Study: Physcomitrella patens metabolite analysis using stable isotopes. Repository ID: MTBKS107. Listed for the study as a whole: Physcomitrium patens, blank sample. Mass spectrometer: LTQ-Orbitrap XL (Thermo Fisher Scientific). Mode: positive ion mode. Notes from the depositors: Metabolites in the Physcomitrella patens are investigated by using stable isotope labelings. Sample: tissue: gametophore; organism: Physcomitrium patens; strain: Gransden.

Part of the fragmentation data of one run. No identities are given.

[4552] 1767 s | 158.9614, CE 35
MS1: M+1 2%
Peak m/z	Relative
97.042	1.00
115.078	0.17
129.039	0.08
118.006	0.07
101.023	0.03

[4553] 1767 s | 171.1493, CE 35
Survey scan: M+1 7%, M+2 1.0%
Peak m/z	Relative
89.124	1.00
153.166	0.06
130.036	0.03
134.990	0.02

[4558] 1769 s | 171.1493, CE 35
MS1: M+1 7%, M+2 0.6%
Peak m/z	Relative
89.071	1.00
153.059	0.06
130.047	0.04
129.084	0.02

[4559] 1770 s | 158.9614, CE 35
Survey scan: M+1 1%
Peak m/z	Relative
96.989	1.00
115.009	0.19
117.993	0.09
128.971	0.08
117.021	0.06
101.098	0.03

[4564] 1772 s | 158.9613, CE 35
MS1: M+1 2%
Peak m/z	Relative
97.116	1.00
114.971	0.19
118.087	0.09
129.059	0.08
117.066	0.08
100.974	0.03
107.109	0.02

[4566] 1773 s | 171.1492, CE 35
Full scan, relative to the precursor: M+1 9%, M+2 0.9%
Peak m/z	Relative
72.100	1.00
153.062	0.51
130.123	0.31
143.151	0.17
101.119	0.10
150.116	0.10
156.196	0.07
125.147	0.05
111.063	0.05
139.047	0.05
97.048	0.04
83.099	0.04
141.089	0.03
154.124	0.03

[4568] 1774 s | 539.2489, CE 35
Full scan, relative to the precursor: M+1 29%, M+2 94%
Peak m/z	Relative
197.095	1.00
207.182	0.98
455.194	0.77
273.145	0.74
291.161	0.61
189.158	0.44
179.136	0.20
521.172	0.19
456.262	0.14
255.202	0.11
208.263	0.10
274.288	0.09
230.977	0.07
445.033	0.06

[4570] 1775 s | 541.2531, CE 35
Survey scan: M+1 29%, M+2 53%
Peak m/z	Relative
209.218	1.00
199.202	0.93
457.163	0.84
273.229	0.42
293.268	0.42
275.159	0.38
197.185	0.18
207.172	0.14
523.223	0.12
179.231	0.11
181.221	0.09
497.388	0.09
255.203	0.09
292.255	0.09

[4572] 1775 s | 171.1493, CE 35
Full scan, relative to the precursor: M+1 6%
Peak m/z	Relative
89.087	1.00
143.168	0.10
153.173	0.09
130.098	0.03

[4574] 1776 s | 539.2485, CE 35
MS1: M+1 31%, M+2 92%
Peak m/z	Relative
207.123	1.00
197.074	0.95
273.124	0.71
291.128	0.63
455.165	0.62
189.084	0.38
521.115	0.21
179.204	0.13
208.253	0.13
456.264	0.12
274.198	0.09
495.236	0.09
198.138	0.09
445.045	0.07

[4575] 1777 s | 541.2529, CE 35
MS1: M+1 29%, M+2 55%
Peak m/z	Relative
199.121	1.00
209.243	0.97
457.284	0.75
293.248	0.55
275.215	0.42
189.209	0.34
273.105	0.31
207.142	0.20
523.153	0.17
198.226	0.12
456.431	0.12
197.230	0.12
255.301	0.12
179.201	0.10

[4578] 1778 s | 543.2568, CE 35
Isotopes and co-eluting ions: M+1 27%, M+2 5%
Peak m/z	Relative
201.191	1.00
211.159	0.91
275.114	0.83
459.335	0.70
295.249	0.39
191.097	0.28
181.184	0.15
209.221	0.14
525.342	0.12
199.202	0.09
524.444	0.08
485.341	0.08
317.235	0.07
499.391	0.05
